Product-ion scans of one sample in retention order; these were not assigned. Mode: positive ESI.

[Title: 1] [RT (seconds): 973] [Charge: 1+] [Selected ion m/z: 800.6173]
|m/z (Th)|Rel. Int.|
|-----|-----|
|146.9826|56|
|184.0747|41|
|459.2464|11|
|460.2517|16|
|461.2557|18|
|595.4715|26|
|617.4553|100|
|712.4939|38|
|713.4950|65|
|741.4522|12|
$$$$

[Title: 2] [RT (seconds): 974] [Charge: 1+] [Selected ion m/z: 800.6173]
|m/z (Th)|Rel. Int.|
|-----|-----|
|459.3158|8|
|460.2837|15|
|461.2890|14|
|570.6266|6|
|617.5234|14|
|712.5392|32|
|713.5621|25|
|740.6158|10|
|741.4948|100|
|781.5785|5|
$$$$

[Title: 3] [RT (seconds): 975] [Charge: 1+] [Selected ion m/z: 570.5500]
|m/z (Th)|Rel. Int.|
|-----|-----|
|121.0823|4|
|135.1531|10|
|149.1549|5|
|158.2016|4|
|163.2030|3|
|225.2098|44|
|254.2862|22|
|272.3183|100|
|328.3977|14|
|514.5330|3|
$$$$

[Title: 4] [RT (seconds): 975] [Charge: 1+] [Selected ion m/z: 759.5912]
|m/z (Th)|Rel. Int.|
|-----|-----|
|297.3505|34|
|419.3082|36|
|570.8352|58|
|572.7127|49|
|577.4953|34|
|614.4843|35|
|618.5115|35|
|645.5704|34|
|701.5411|87|
|741.6942|100|
$$$$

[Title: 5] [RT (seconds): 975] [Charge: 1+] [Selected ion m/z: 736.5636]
|m/z (Th)|Rel. Int.|
|-----|-----|
|184.0234|74|
|551.5924|11|
|594.8461|6|
|595.5723|51|
|615.0325|9|
|627.1092|9|
|649.6326|6|
|678.5690|31|
|718.5926|100|
|719.6016|23|
$$$$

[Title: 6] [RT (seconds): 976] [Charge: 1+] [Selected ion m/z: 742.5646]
|m/z (Th)|Rel. Int.|
|-----|-----|
|184.0273|100|
|353.1240|6|
|535.5861|21|
|570.6805|12|
|601.5377|8|
|617.8281|7|
|618.4588|29|
|655.4224|13|
|683.5722|19|
|724.5519|11|
$$$$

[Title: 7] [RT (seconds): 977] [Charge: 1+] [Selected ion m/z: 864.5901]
|m/z (Th)|Rel. Int.|
|-----|-----|
|240.1207|10|
|258.0765|30|
|607.5809|100|
|679.7351|15|
|719.4128|9|
|723.7212|9|
|763.5930|21|
|804.6011|67|
|806.3879|20|
|845.6884|13|
$$$$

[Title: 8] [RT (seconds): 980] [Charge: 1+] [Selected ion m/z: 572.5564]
|m/z (Th)|Rel. Int.|
|-----|-----|
|135.0345|13|
|225.2004|51|
|226.1879|48|
|254.2699|16|
|255.3043|21|
|272.2477|78|
|273.2411|100|
|274.2636|34|
|329.3249|13|
|498.5770|11|
$$$$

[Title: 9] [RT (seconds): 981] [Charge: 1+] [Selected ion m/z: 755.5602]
|m/z (Th)|Rel. Int.|
|-----|-----|
|95.0855|2|
|109.1018|2|
|184.0742|100|
|185.0776|13|
|222.0139|4|
|299.2590|4|
|346.3346|3|
|359.3289|4|
|540.4648|2|
|570.5499|67|
$$$$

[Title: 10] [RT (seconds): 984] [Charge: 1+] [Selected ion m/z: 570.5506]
|m/z (Th)|Rel. Int.|
|-----|-----|
|123.1392|5|
|135.1236|10|
|149.0011|6|
|151.1460|4|
|163.1821|4|
|225.1982|42|
|254.2552|20|
|272.3002|100|
|328.3086|9|
|496.5346|11|
$$$$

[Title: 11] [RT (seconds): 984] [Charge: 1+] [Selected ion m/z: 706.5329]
|m/z (Th)|Rel. Int.|
|-----|-----|
|125.0005|1|
|184.0509|1|
|184.0744|100|
|185.0780|27|
|186.0788|12|
$$$$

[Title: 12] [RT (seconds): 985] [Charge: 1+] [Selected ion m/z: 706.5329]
|m/z (Th)|Rel. Int.|
|-----|-----|
|184.0088|100|
|185.0172|30|
|186.0195|12|
$$$$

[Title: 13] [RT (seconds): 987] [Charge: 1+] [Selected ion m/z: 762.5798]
|m/z (Th)|Rel. Int.|
|-----|-----|
|184.0742|100|
|228.0886|4|
|248.1533|5|
|343.0541|4|
|357.2366|4|
|383.9843|5|
|563.5059|5|
|588.5394|5|
$$$$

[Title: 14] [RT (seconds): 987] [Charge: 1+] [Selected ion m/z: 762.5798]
|m/z (Th)|Rel. Int.|
|-----|-----|
|184.0801|41|
|550.3660|25|
|563.5287|35|
|577.5095|36|
|621.4849|100|
|703.9671|22|
|704.6710|58|
|719.3953|14|
|744.7037|16|
|762.5739|28|
$$$$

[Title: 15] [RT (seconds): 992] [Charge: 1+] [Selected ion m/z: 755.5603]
|m/z (Th)|Rel. Int.|
|-----|-----|
|95.0860|3|
|109.1018|4|
|120.9669|4|
|184.0742|100|
|185.0775|14|
|207.0539|4|
|222.0150|29|
|225.2222|6|
|272.2978|6|
|570.5499|51|
$$$$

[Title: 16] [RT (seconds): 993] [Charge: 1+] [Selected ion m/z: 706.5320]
|m/z (Th)|Rel. Int.|
|-----|-----|
|125.0006|1|
|184.0539|3|
|184.0744|100|
|185.0780|27|
|186.0787|12|
$$$$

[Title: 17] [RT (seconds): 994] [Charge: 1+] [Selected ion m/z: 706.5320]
|m/z (Th)|Rel. Int.|
|-----|-----|
|184.0069|100|
|185.0253|30|
|186.0134|16|
$$$$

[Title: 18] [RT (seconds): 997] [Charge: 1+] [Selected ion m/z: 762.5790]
|m/z (Th)|Rel. Int.|
|-----|-----|
|105.8556|4|
|110.0184|4|
|142.0204|4|
|184.0744|100|
|240.7607|6|
|323.9954|7|
|337.2732|5|
|496.6040|4|
|579.4925|11|
|710.8739|5|
$$$$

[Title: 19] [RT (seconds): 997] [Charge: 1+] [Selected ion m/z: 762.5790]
|m/z (Th)|Rel. Int.|
|-----|-----|
|184.0207|16|
|563.4418|9|
|576.6682|5|
|577.6504|15|
|579.5900|8|
|621.4927|100|
|702.3867|7|
|703.4532|32|
|704.4943|8|
|744.3296|7|
$$$$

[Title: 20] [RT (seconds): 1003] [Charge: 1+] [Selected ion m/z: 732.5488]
|m/z (Th)|Rel. Int.|
|-----|-----|
|184.0492|100|
|185.0395|27|
|186.0611|12|
|495.4018|1|
|496.3882|1|
$$$$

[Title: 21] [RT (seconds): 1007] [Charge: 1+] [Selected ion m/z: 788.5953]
|m/z (Th)|Rel. Int.|
|-----|-----|
|184.0655|26|
|577.6027|16|
|589.6918|13|
|602.5897|10|
|603.6723|75|
|647.5935|31|
|728.5070|14|
|729.5043|31|
|730.5284|100|
|770.5469|31|
$$$$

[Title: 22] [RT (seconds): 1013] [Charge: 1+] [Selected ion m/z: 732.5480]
|m/z (Th)|Rel. Int.|
|-----|-----|
|184.0228|100|
|185.0143|31|
|186.0405|13|
|478.5334|1|
$$$$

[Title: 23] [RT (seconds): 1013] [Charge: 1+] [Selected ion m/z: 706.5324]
|m/z (Th)|Rel. Int.|
|-----|-----|
|125.0002|1|
|184.0504|2|
|184.0743|100|
|185.0779|26|
|186.0787|11|
|706.5372|1|
$$$$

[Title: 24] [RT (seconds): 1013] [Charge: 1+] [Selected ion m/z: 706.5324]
|m/z (Th)|Rel. Int.|
|-----|-----|
|184.0078|100|
|185.0188|30|
|186.0295|12|
|315.2556|2|
|392.3903|2|
|448.2254|1|
|688.5322|3|
$$$$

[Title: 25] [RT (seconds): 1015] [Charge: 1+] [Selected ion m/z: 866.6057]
|m/z (Th)|Rel. Int.|
|-----|-----|
|258.0070|86|
|568.6360|10|
|608.7000|7|
|609.6090|100|
|681.7408|8|
|726.6568|14|
|765.4035|31|
|808.5808|10|
|834.7433|10|
|848.8937|9|
$$$$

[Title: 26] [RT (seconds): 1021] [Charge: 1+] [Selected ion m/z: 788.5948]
|m/z (Th)|Rel. Int.|
|-----|-----|
|184.0742|100|
|205.2411|5|
|233.7370|5|
|351.4067|4|
|423.2572|4|
|446.0203|4|
|461.8528|4|
|566.6089|4|
|601.5302|5|
|702.5694|5|
$$$$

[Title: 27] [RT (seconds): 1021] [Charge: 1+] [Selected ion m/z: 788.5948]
|m/z (Th)|Rel. Int.|
|-----|-----|
|184.0237|17|
|504.3333|4|
|577.5801|3|
|589.8260|6|
|603.5623|87|
|647.6912|16|
|706.5104|5|
|730.5786|100|
|770.6526|27|
|771.7205|7|
$$$$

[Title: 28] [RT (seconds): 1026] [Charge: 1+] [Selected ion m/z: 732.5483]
|m/z (Th)|Rel. Int.|
|-----|-----|
|183.9965|100|
|185.0170|27|
|186.0138|11|
|482.4432|2|
|495.2773|1|
$$$$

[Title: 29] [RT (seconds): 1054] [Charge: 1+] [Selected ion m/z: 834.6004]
|m/z (Th)|Rel. Int.|
|-----|-----|
|207.9021|21|
|258.0324|17|
|577.4979|34|
|627.5624|23|
|649.5040|100|
|733.6458|6|
|736.6099|8|
|746.4623|46|
|747.4946|57|
|752.5535|13|
$$$$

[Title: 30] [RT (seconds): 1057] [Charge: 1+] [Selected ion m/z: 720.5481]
|m/z (Th)|Rel. Int.|
|-----|-----|
|125.0002|1|
|184.0745|100|
|184.1034|1|
|185.0781|26|
|186.0789|11|
|720.5489|7|
$$$$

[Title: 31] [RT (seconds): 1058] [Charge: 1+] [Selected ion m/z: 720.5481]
|m/z (Th)|Rel. Int.|
|-----|-----|
|184.0523|100|
|185.0242|27|
|186.0544|10|
|596.4929|3|
|702.7316|2|
$$$$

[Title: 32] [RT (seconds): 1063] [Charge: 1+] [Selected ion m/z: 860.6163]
|m/z (Th)|Rel. Int.|
|-----|-----|
|95.0861|3|
|110.0221|4|
|120.9669|19|
|207.9996|100|
|264.2711|2|
|283.0208|7|
|595.4769|2|
|603.5402|2|
|653.5547|21|
|675.5375|16|
$$$$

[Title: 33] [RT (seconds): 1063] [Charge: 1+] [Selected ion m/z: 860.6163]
|m/z (Th)|Rel. Int.|
|-----|-----|
|207.9479|34|
|258.0081|13|
|603.5329|43|
|653.5469|43|
|674.5208|22|
|675.5114|100|
|762.6102|16|
|772.5590|23|
|773.4829|70|
|778.4395|26|
$$$$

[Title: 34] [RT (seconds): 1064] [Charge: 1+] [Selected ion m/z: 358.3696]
|m/z (Th)|Rel. Int.|
|-----|-----|
|145.1311|100|
|191.0686|24|
|224.1592|32|
|240.1425|29|
|248.2462|31|
|263.2487|21|
|281.0603|38|
|284.3246|24|
|323.1284|22|
|341.3625|64|
$$$$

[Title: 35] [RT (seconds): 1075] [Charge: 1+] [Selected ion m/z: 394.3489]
|m/z (Th)|Rel. Int.|
|-----|-----|
|134.1254|5|
|254.2930|1|
|282.3177|6|
|323.3494|100|
|324.2709|4|
|326.1280|4|
|335.1270|4|
|352.2626|2|
|353.0961|2|
|376.4244|4|
$$$$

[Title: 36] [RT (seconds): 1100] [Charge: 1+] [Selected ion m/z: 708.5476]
|m/z (Th)|Rel. Int.|
|-----|-----|
|125.0008|1|
|184.0457|2|
|184.0512|1|
|184.0746|100|
|185.0782|28|
|186.0790|12|
|708.5463|2|
$$$$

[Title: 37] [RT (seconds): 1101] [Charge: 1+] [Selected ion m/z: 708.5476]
|m/z (Th)|Rel. Int.|
|-----|-----|
|184.0214|100|
|185.0152|29|
|186.0427|12|
$$$$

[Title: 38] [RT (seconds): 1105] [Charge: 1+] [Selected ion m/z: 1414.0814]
|m/z (Th)|Rel. Int.|
|-----|-----|
|706.5977|64|
|707.6039|100|
|708.5953|53|
|720.6031|9|
|721.6026|15|
|722.6150|9|
|889.6104|3|
|890.6426|6|
|891.6415|4|
|1355.0437|6|
$$$$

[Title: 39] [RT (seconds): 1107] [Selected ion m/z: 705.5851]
|m/z (Th)|Rel. Int.|
|-----|-----|
|184.0539|3|
|184.0744|100|
|185.0781|30|
|186.0785|10|
$$$$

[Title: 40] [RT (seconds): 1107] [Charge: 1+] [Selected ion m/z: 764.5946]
|m/z (Th)|Rel. Int.|
|-----|-----|
|184.0649|48|
|577.7487|2|
|579.6119|16|
|622.6794|4|
|623.5901|100|
|705.5829|5|
|706.6166|38|
|734.8629|8|
|746.6683|23|
|747.6846|2|
$$$$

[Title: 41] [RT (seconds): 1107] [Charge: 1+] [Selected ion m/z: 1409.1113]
|m/z (Th)|Rel. Int.|
|-----|-----|
|685.6386|3|
|703.5629|70|
|704.6426|3|
|706.5145|92|
|717.6604|4|
|720.5551|9|
|886.5388|2|
|887.8591|4|
|888.9359|16|
|889.6240|100|
$$$$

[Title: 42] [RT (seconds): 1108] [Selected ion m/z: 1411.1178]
|m/z (Th)|Rel. Int.|
|-----|-----|
|703.5498|41|
|704.6154|65|
|705.6675|43|
|706.6218|47|
|707.5782|95|
|708.5596|48|
|888.8455|10|
|889.8114|60|
|890.6466|100|
|891.6178|70|
$$$$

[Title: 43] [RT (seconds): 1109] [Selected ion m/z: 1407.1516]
|m/z (Th)|Rel. Int.|
|-----|-----|
|367.2155|2|
|685.6534|2|
|686.6392|3|
|703.5900|100|
|704.6165|89|
|717.6162|3|
|718.6392|3|
|885.8413|12|
|886.7223|56|
|887.6622|63|
$$$$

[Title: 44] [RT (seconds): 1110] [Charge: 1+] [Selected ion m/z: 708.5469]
|m/z (Th)|Rel. Int.|
|-----|-----|
|125.0005|1|
|184.0447|1|
|184.0491|1|
|184.0744|100|
|185.0780|26|
|186.0788|12|
$$$$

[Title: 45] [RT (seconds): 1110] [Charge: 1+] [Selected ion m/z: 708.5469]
|m/z (Th)|Rel. Int.|
|-----|-----|
|184.0367|100|
|185.0525|34|
|186.0751|14|
|498.3387|2|
$$$$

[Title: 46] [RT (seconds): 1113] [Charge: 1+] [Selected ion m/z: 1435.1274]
|m/z (Th)|Rel. Int.|
|-----|-----|
|703.5158|56|
|704.5344|46|
|717.5610|3|
|718.5724|3|
|732.5364|70|
|733.5282|68|
|746.5143|8|
|747.5522|9|
|915.4747|83|
|916.5389|100|
$$$$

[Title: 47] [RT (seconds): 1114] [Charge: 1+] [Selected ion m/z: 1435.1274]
|m/z (Th)|Rel. Int.|
|-----|-----|
|685.5353|3|
|703.5119|62|
|717.4906|2|
|732.5077|85|
|746.5483|7|
|835.6553|2|
|856.6716|2|
|886.5054|2|
|914.2828|3|
|915.5494|100|
$$$$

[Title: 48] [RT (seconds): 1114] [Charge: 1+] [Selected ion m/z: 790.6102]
|m/z (Th)|Rel. Int.|
|-----|-----|
|184.0069|48|
|262.2249|10|
|524.4208|8|
|591.5103|18|
|604.5745|9|
|605.5201|73|
|610.6895|14|
|628.7696|10|
|649.4894|100|
|732.5572|87|
$$$$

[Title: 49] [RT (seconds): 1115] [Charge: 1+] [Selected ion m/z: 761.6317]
|m/z (Th)|Rel. Int.|
|-----|-----|
|184.1071|100|
|185.1717|12|
|353.3355|11|
|523.2014|11|
|576.4804|28|
|620.6205|37|
|621.4233|12|
|623.0289|11|
|702.6672|46|
|719.5446|27|
$$$$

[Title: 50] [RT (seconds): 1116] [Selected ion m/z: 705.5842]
|m/z (Th)|Rel. Int.|
|-----|-----|
|125.0012|1|
|184.0542|2|
|184.0745|100|
|185.0782|29|
|186.0791|12|
$$$$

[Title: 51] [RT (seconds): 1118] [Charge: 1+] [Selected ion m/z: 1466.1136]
|m/z (Th)|Rel. Int.|
|-----|-----|
|732.5806|62|
|733.5704|100|
|734.5527|53|
|746.5359|10|
|747.5988|15|
|748.5861|8|
|915.6162|4|
|916.6057|6|
|917.5774|4|
|1407.1074|6|
$$$$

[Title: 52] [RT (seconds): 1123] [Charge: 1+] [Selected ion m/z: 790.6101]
|m/z (Th)|Rel. Int.|
|-----|-----|
|184.1079|51|
|506.4138|2|
|524.4514|13|
|591.5068|2|
|603.6558|2|
|605.7011|19|
|649.6464|16|
|672.7494|2|
|732.5330|100|
|733.4026|2|
$$$$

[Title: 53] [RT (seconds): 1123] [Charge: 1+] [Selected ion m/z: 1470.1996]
|m/z (Th)|Rel. Int.|
|-----|-----|
|720.7938|3|
|732.5726|82|
|733.6647|2|
|738.0725|10|
|738.7155|48|
|746.5673|8|
|752.7242|3|
|914.0166|2|
|915.5812|100|
|916.6042|3|
$$$$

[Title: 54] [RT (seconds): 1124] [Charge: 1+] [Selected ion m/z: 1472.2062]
|m/z (Th)|Rel. Int.|
|-----|-----|
|732.6012|58|
|733.6318|71|
|734.6460|39|
|738.6822|39|
|739.7218|57|
|740.7294|29|
|747.6185|6|
|915.7001|46|
|916.7284|100|
|917.7139|63|
$$$$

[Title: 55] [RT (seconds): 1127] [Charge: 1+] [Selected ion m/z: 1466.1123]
|m/z (Th)|Rel. Int.|
|-----|-----|
|732.5952|60|
|733.6076|100|
|734.5722|48|
|746.5771|11|
|747.6559|15|
|748.6735|8|
|915.6456|4|
|916.6711|6|
|917.6302|5|
|1406.9934|7|
$$$$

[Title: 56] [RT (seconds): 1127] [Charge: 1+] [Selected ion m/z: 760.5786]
|m/z (Th)|Rel. Int.|
|-----|-----|
|125.0007|2|
|146.9828|4|
|184.0746|100|
|185.0782|24|
|186.0790|9|
|577.5669|21|
|701.5603|7|
$$$$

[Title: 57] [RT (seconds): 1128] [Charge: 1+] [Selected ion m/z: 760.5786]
|m/z (Th)|Rel. Int.|
|-----|-----|
|184.0550|61|
|185.0828|13|
|186.0601|5|
|577.6329|3|
|700.6914|5|
|701.6481|100|
$$$$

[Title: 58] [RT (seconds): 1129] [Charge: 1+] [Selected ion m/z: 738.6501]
|m/z (Th)|Rel. Int.|
|-----|-----|
|184.0482|100|
|185.0342|17|
|721.5762|17|
$$$$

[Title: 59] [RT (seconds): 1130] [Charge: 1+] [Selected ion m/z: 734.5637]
|m/z (Th)|Rel. Int.|
|-----|-----|
|183.9990|100|
|185.0199|32|
|186.0278|12|
|385.2703|1|
|482.3753|5|
$$$$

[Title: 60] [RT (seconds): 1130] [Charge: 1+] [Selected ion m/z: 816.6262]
|m/z (Th)|Rel. Int.|
|-----|-----|
|504.2758|2|
|605.7355|4|
|606.5400|2|
|629.6144|2|
|631.6620|10|
|675.5460|4|
|718.7346|2|
|756.7188|1|
|758.0058|12|
|758.6588|100|
$$$$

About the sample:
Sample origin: Homo sapiens
MS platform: LTQ Orbitrap Velos
Preparation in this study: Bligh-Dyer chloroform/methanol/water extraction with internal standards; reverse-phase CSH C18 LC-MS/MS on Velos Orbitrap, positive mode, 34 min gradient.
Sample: time: 48 h; material: cells; strain: HEK293T
Title: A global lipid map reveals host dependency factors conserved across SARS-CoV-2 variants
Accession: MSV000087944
